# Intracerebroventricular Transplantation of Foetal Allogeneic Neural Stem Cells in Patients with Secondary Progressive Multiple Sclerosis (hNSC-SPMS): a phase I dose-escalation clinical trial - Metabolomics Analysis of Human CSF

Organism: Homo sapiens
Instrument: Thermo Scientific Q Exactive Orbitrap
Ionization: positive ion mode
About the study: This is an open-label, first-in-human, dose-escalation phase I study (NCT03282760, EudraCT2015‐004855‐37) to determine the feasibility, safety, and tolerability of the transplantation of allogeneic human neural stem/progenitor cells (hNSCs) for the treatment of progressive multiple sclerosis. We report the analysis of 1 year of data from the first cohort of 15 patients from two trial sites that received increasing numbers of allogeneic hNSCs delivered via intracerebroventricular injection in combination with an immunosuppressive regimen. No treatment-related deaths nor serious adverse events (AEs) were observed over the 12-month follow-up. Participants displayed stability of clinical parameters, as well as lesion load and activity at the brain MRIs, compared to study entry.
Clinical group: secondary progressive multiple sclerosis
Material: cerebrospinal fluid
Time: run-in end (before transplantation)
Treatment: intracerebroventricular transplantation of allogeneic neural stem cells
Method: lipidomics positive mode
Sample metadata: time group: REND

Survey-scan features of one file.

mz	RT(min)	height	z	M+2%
308.1163	1.21	6.6e4	-	-
479.3195	1.21	5.8e4	-	-
435.0725	1.21	5.8e4	-	-
178.4753	1.21	5.7e4	-	-
327.1469	1.21	5.3e4	-	-
273.0446	1.21	4.5e4	-	-
671.2177	1.21	4.4e4	-	-
235.1178	1.21	4.3e4	-	-
140.9857	1.21	4.1e4	-	-
206.1751	1.21	3.2e4	-	-
435.0546	1.23	2.8e5	1	-
373.0812	1.23	2.2e5	-	-
473.0811	1.23	1.3e5	-	-
361.0073	1.23	1.3e5	-	-
455.2532	1.23	1.1e5	-	-
382.0441	1.23	1.0e5	1	-
320.2560	1.23	9.3e4	-	-
298.2740	1.23	8.4e4	-	-
489.0578	1.23	7.5e4	-	-
356.3267	1.23	7.2e4	-	-
237.0791	1.23	5.4e4	-	-
274.2739	1.23	5.1e4	-	-
294.2426	1.23	4.6e4	-	-
184.0455	1.23	4.2e4	-	-
158.1175	1.23	3.3e4	-	-
139.1229	1.23	3.0e4	-	-
373.2945	1.25	2.1e5	1	-
185.0822	1.25	1.7e5	-	-
411.2501	1.25	1.3e5	-	-
431.3475	1.25	1.1e5	-	-
397.2924	1.25	9.2e4	-	-
288.2529	1.25	7.3e4	-	-
227.2001	1.25	4.7e4	-	-
358.3029	1.25	4.0e4	-	-
297.2424	1.25	2.9e4	-	-
390.3209	1.27	1.1e5	-	-
182.0317	1.27	3.1e4	-	-
319.0550	1.29	2.6e4	-	-
326.0934	1.31	8.9e4	1	-
335.1252	1.31	5.3e4	-	-
575.1050	1.31	4.0e4	-	-
288.9920	1.31	3.3e4	-	-
371.3157	1.31	3.1e4	-	-
389.0154	1.33	5.6e4	-	-
313.1434	1.33	5.5e4	-	-
404.9929	1.33	4.9e4	-	-
249.1847	1.33	4.7e4	-	-
179.0763	1.33	4.6e4	-	-
158.0488	1.33	4.4e4	-	-
331.0040	1.33	3.4e4	-	-
204.9933	1.33	3.2e4	-	-
203.0931	1.33	2.6e4	-	-
202.0559	1.33	2.4e4	-	-
185.1284	1.33	2.3e4	-	-
669.2207	1.35	1.0e5	-	-
269.2473	1.35	5.0e4	-	-
203.0876	1.35	3.7e4	-	-
486.0946	1.38	1.2e5	-	-
496.3395	1.38	8.4e4	-	-
200.2009	1.38	8.4e4	-	-
411.0097	1.38	4.5e4	-	-
210.1202	1.38	3.3e4	-	-
262.1497	1.38	3.1e4	-	-
296.2585	1.40	1.4e5	-	-
251.1638	1.40	8.1e4	-	-
350.3052	1.40	7.2e4	-	-
318.2403	1.40	6.5e4	-	-
228.2322	1.40	6.1e4	-	-
279.2318	1.40	5.7e4	-	-
367.0701	1.40	5.3e4	-	-
368.3159	1.40	4.3e4	-	-
426.3686	1.40	4.2e4	-	-
267.1716	1.40	3.9e4	-	-
281.9518	1.40	3.5e4	-	-
390.2975	1.40	3.1e4	-	-
286.0785	1.40	3.0e4	-	-
198.9890	1.40	2.9e4	-	-
301.1407	1.42	1.3e5	-	-
595.2021	1.42	1.2e5	-	-
205.0859	1.42	7.9e4	-	-
209.0809	1.42	5.7e4	-	-
263.1338	1.42	4.6e4	-	-
303.0774	1.42	4.6e4	-	-
354.3111	1.42	4.4e4	-	-
349.0005	1.42	4.2e4	-	-
260.0804	1.42	3.1e4	-	-
556.4415	1.42	2.5e4	-	-
364.9788	1.42	2.4e4	-	-
670.2180	1.44	6.0e4	-	-
278.2477	1.44	5.2e4	-	-
322.9897	1.44	4.6e4	-	-
334.3103	1.44	3.0e4	-	-
527.3196	1.44	2.7e4	-	-
526.4309	1.44	2.6e4	-	-
153.1022	1.44	2.5e4	-	-
561.1103	1.46	2.4e5	1	-
521.1181	1.46	2.4e5	1	28
556.1542	1.46	2.2e5	-	-
597.1809	1.46	1.7e5	-	-
487.0929	1.46	1.4e5	1	-
577.0841	1.46	1.3e5	1	-
465.1097	1.46	7.3e4	-	-
503.0663	1.46	4.1e4	-	-
251.2003	1.46	4.0e4	-	-
503.1062	1.46	3.7e4	-	-
239.1488	1.46	2.9e4	-	-
474.2681	1.46	2.7e4	-	-
385.2432	1.48	2.0e5	-	-
303.2526	1.48	1.6e5	-	-
366.3000	1.48	3.8e4	-	-
399.1775	1.48	3.5e4	-	-
198.2045	1.48	2.9e4	-	-
471.2138	1.48	2.6e4	-	-
614.4830	1.48	2.1e4	-	-
405.1064	1.50	2.7e5	-	-
297.2035	1.50	5.6e4	-	-
632.1909	1.50	5.1e4	-	-
437.2726	1.50	3.7e4	-	-
376.3185	1.52	1.3e5	-	-
339.2890	1.52	1.1e5	-	-
133.0122	1.52	1.0e5	-	-
357.2998	1.54	3.0e5	-	-
371.3025	1.54	1.4e5	-	-
523.0681	1.54	1.2e5	-	-
286.0091	1.54	1.2e5	-	-
374.0793	1.54	1.2e5	-	-
193.0161	1.54	9.2e4	-	-
633.1510	1.54	9.0e4	-	-
538.1982	1.54	7.9e4	-	-
173.1284	1.54	7.0e4	-	-
221.0868	1.54	6.2e4	-	-
154.0974	1.54	4.0e4	-	-
139.9878	1.54	3.6e4	-	-
303.0548	1.56	3.0e5	-	-
308.0255	1.56	2.8e5	-	-
545.1203	1.56	2.5e5	-	-
243.0710	1.56	2.4e5	-	-
177.1255	1.56	2.3e5	-	-
265.0185	1.56	2.3e5	-	-
254.0139	1.56	2.1e5	-	-
266.0864	1.56	2.0e5	-	-
125.1002	1.56	1.9e5	-	-
140.0017	1.56	1.9e5	-	-
193.0501	1.56	1.7e5	-	-
208.0397	1.56	1.5e5	-	-
269.9775	1.56	1.4e5	-	-
270.0681	1.56	1.4e5	-	-
194.0704	1.56	1.4e5	-	-
291.0559	1.56	1.3e5	-	-
253.9963	1.56	1.3e5	-	-
345.0669	1.56	1.2e5	-	-
438.6132	1.56	1.1e5	-	-
271.0656	1.56	1.1e5	-	-
147.0625	1.56	1.1e5	-	-
234.0067	1.56	1.1e5	-	-
448.0994	1.56	1.0e5	-	-
178.4752	1.56	1.0e5	-	-
176.9847	1.56	1.0e5	-	-
324.9859	1.56	9.0e4	-	-
339.0926	1.56	8.9e4	-	-
308.1163	1.56	8.7e4	-	-
345.1015	1.56	8.0e4	-	-
176.0193	1.56	8.0e4	-	-
401.1662	1.56	4.7e4	-	-
153.0033	1.58	3.1e5	-	-
170.0341	1.58	3.0e5	-	-
331.1054	1.58	2.7e5	-	-
287.0966	1.58	2.7e5	-	-
329.1261	1.58	2.7e5	1	-
288.0786	1.58	2.4e5	-	-
194.0299	1.58	2.3e5	-	-
357.0500	1.58	2.2e5	-	-
359.0629	1.58	2.0e5	-	-
253.0161	1.58	1.9e5	-	-
289.0761	1.58	1.7e5	-	-
134.6395	1.58	1.4e5	-	-
374.3015	1.58	1.3e5	-	-
235.1178	1.58	1.2e5	-	-
268.0886	1.58	1.2e5	-	-
290.0585	1.58	1.2e5	-	-
211.9901	1.58	1.0e5	-	-
526.3163	1.58	9.9e4	-	-
206.0439	1.58	9.8e4	-	-
247.0118	1.58	9.3e4	-	-
266.0268	1.58	8.1e4	-	-
177.1016	1.58	6.8e4	-	-
255.2316	1.58	6.8e4	-	-
438.3788	1.58	6.5e4	-	-
522.2040	1.58	6.3e4	-	-
268.0340	1.58	6.2e4	-	-
255.1252	1.58	6.1e4	-	-
291.0380	1.58	6.0e4	-	-
348.2892	1.58	5.7e4	-	-
230.2476	1.58	5.2e4	-	-
201.0628	1.58	5.2e4	-	-
158.9724	1.58	5.0e4	-	-
345.0846	1.58	4.0e4	-	-
286.0995	1.60	2.9e5	-	-
410.3740	1.60	2.1e5	1	-
435.1700	1.60	2.0e5	-	-
192.9796	1.60	1.9e5	-	-
263.2367	1.60	1.7e5	-	-
415.0878	1.60	1.6e5	-	-
255.1075	1.60	1.3e5	-	-
272.0479	1.60	1.1e5	-	-
295.1753	1.60	1.1e5	-	-
436.1661	1.60	1.1e5	-	-
327.1470	1.60	1.0e5	-	-
344.0871	1.60	9.1e4	-	-
358.0489	1.60	8.1e4	-	-
329.0355	1.60	7.9e4	-	-
358.3027	1.60	6.9e4	-	-
335.2938	1.60	6.2e4	-	-
203.0763	1.60	5.6e4	-	-
200.9965	1.60	4.4e4	-	-
449.0787	1.62	2.7e5	-	-
435.0548	1.62	1.8e5	-	-
382.0438	1.62	1.7e5	-	-
361.0072	1.62	1.5e5	-	-
401.0752	1.62	1.3e5	-	-
473.0811	1.62	1.3e5	-	-
471.0603	1.62	1.2e5	-	-
238.0783	1.62	1.0e5	-	-
533.1389	1.62	1.0e5	-	-
344.9762	1.62	6.9e4	-	-
419.0854	1.62	5.9e4	-	-
225.1596	1.62	3.8e4	-	-
186.0859	1.62	3.5e4	-	-
186.0793	1.64	2.2e5	-	-
589.3270	1.64	1.4e5	-	-
397.2928	1.64	1.3e5	-	-
431.3477	1.64	1.1e5	-	-
298.2738	1.64	1.1e5	-	-
373.2943	1.66	2.4e5	-	-
390.3208	1.66	1.4e5	-	-
473.2646	1.66	7.3e4	-	-
219.0300	1.68	5.8e4	-	-
279.1478	1.68	3.8e4	-	-
387.3100	1.71	1.9e5	-	-
170.1175	1.71	8.8e4	-	-
338.3414	1.71	6.2e4	-	-
269.2471	1.71	4.6e4	-	-
274.2739	1.71	4.0e4	-	-
186.9953	1.71	4.0e4	-	-
485.2726	1.71	3.7e4	-	-
146.1174	1.71	3.5e4	-	-
179.0763	1.71	3.3e4	-	-
635.1286	1.73	2.6e5	1	38
595.1364	1.73	1.8e5	1	-
651.1022	1.73	1.3e5	-	-
345.1241	1.73	9.3e4	-	-
367.0703	1.73	4.4e4	-	-
670.2421	1.73	4.0e4	-	-
361.1015	1.73	3.6e4	-	-
447.0997	1.75	2.0e5	-	-
542.1027	1.75	1.1e5	-	-
241.0359	1.75	3.9e4	-	-
239.1488	1.75	3.2e4	-	-
419.2425	1.77	8.7e4	-	-
341.3051	1.77	8.3e4	-	-
299.2577	1.77	6.2e4	-	-
218.0699	1.77	5.3e4	-	-
350.3053	1.77	4.9e4	-	-
281.2475	1.77	4.1e4	-	-
140.9856	1.77	4.1e4	-	-
521.1176	1.79	2.4e5	1	27
704.2114	1.79	1.1e5	-	-
265.2522	1.81	1.6e5	-	-
325.0223	1.81	7.8e4	-	-
377.1957	1.81	6.6e4	-	-
579.1011	1.83	2.4e5	-	-
585.2031	1.83	2.3e5	-	-
209.0288	1.83	2.0e5	-	-
370.3566	1.83	1.9e5	-	-
371.9016	1.83	1.4e5	-	-
342.0538	1.83	1.4e5	-	-
147.0623	1.83	1.3e5	-	-
128.1070	1.83	3.4e4	-	-
522.3551	1.85	1.0e5	-	-
526.4317	1.85	7.4e4	-	-
203.0875	1.85	4.8e4	-	-
422.1334	1.87	2.0e5	-	-
632.1528	1.87	1.8e5	-	-
225.1956	1.87	3.5e4	-	-
303.2528	1.89	2.5e5	-	-
265.0189	1.89	1.6e5	-	-
385.2429	1.89	1.4e5	-	-
269.9774	1.89	1.1e5	-	-
143.0551	1.89	7.9e4	-	-
266.0181	1.89	5.0e4	-	-
303.0547	1.91	2.8e5	-	-
133.0133	1.91	2.5e5	-	-
152.0235	1.91	2.5e5	-	-
252.0347	1.91	2.5e5	-	-
289.0759	1.91	2.3e5	-	-
287.0966	1.91	2.3e5	-	-
266.0867	1.91	2.3e5	-	-
252.1482	1.91	2.2e5	-	-
265.0887	1.91	2.2e5	-	-
374.0790	1.91	2.1e5	-	-
230.9806	1.91	2.1e5	-	-
192.9798	1.91	2.1e5	-	-
177.1254	1.91	2.0e5	-	-
288.0789	1.91	2.0e5	-	-
308.0254	1.91	1.9e5	-	-
254.0140	1.91	1.8e5	-	-
230.9980	1.91	1.7e5	-	-
170.0340	1.91	1.7e5	-	-
153.0208	1.91	1.6e5	-	-
253.9964	1.91	1.6e5	-	-
253.0163	1.91	1.5e5	-	-
193.0501	1.91	1.5e5	-	-
511.1858	1.91	1.5e5	-	-
463.4055	1.91	1.4e5	-	-
171.0313	1.91	1.4e5	-	-
286.0090	1.91	1.4e5	-	-
295.1751	1.91	1.4e5	-	-
194.0299	1.91	1.3e5	-	-
134.6394	1.91	1.3e5	-	-
235.1176	1.91	1.3e5	-	-
285.1245	1.91	1.2e5	-	-
208.0398	1.91	1.2e5	-	-
329.0353	1.91	1.1e5	-	-
438.6150	1.91	9.7e4	-	-
489.0546	1.91	9.4e4	-	-
327.0565	1.91	9.3e4	-	-
206.0443	1.91	7.7e4	-	-
358.0508	1.91	6.6e4	-	-
266.0692	1.93	2.8e5	-	-
285.0266	1.93	2.6e5	-	-
286.0993	1.93	2.6e5	-	-
522.2043	1.93	1.7e5	-	-
238.0780	1.93	1.7e5	-	-
153.0032	1.93	1.6e5	-	-
181.0710	1.93	1.1e5	-	-
545.0797	1.93	9.2e4	-	-
482.4045	1.93	9.2e4	-	-
747.2173	1.95	2.4e5	-	-
725.1214	1.95	1.5e5	-	-
438.3789	1.95	9.3e4	-	-
266.9891	1.95	7.8e4	-	-
250.9669	1.95	6.1e4	-	-
239.1485	1.95	5.5e4	-	-
210.1203	1.95	4.4e4	-	-
360.0273	1.97	3.1e5	-	-
605.1780	1.97	2.7e5	-	-
561.0971	1.97	2.6e5	1	-
525.1847	1.97	2.4e5	-	-
410.3743	1.97	2.0e5	-	-
382.0436	1.97	1.9e5	-	-
449.0965	1.97	1.8e5	-	-
344.9764	1.97	1.8e5	-	-
374.3020	1.97	1.6e5	-	-
419.0849	1.97	1.0e5	-	-
361.0069	1.97	1.0e5	-	-
475.0941	1.99	3.1e5	-	-
326.9646	1.99	2.4e5	-	-
523.0686	1.99	2.3e5	-	-
491.1254	1.99	1.3e5	-	-
616.1211	1.99	1.2e5	-	-
488.1679	1.99	1.1e5	-	-
475.1853	1.99	9.6e4	-	-
324.9859	1.99	9.4e4	-	-
627.1603	1.99	8.4e4	-	-
425.1095	2.01	3.1e5	-	-
420.1530	2.01	2.7e5	-	-
589.3275	2.01	2.1e5	-	-
263.2366	2.01	2.0e5	-	-
334.3105	2.01	9.8e4	-	-
596.1347	2.01	7.7e4	-	-
245.2261	2.01	6.6e4	-	-
329.0068	2.01	4.4e4	-	-
570.1701	2.03	1.2e5	-	-
420.3311	2.03	5.9e4	-	-
332.1191	2.03	5.4e4	-	-
579.1235	2.05	2.6e5	-	-
659.2236	2.05	2.2e5	-	-
653.1194	2.05	1.7e5	-	-
644.2071	2.05	1.5e5	-	-
167.0483	2.05	6.4e4	-	-
354.2846	2.07	1.1e5	-	-
387.3098	2.09	2.4e5	-	-
704.2135	2.09	9.5e4	-	-
452.3940	2.11	7.5e4	-	-
183.0612	2.11	4.4e4	-	-
819.2359	2.14	2.7e5	1	55
783.1670	2.14	1.1e5	-	-
185.0856	2.14	6.8e4	-	-
158.9723	2.14	5.2e4	-	-
449.3362	2.16	2.5e5	-	-
612.2157	2.16	1.3e5	-	-
371.9027	2.16	1.3e5	-	-
319.2994	2.16	1.1e5	-	-
226.0643	2.16	7.5e4	-	-
301.0658	2.16	6.8e4	-	-
222.9705	2.16	4.5e4	-	-
581.1137	2.18	2.8e5	-	-
536.1655	2.18	2.7e5	-	-
554.5351	2.18	2.5e5	1	-
281.0424	2.18	2.4e5	-	-
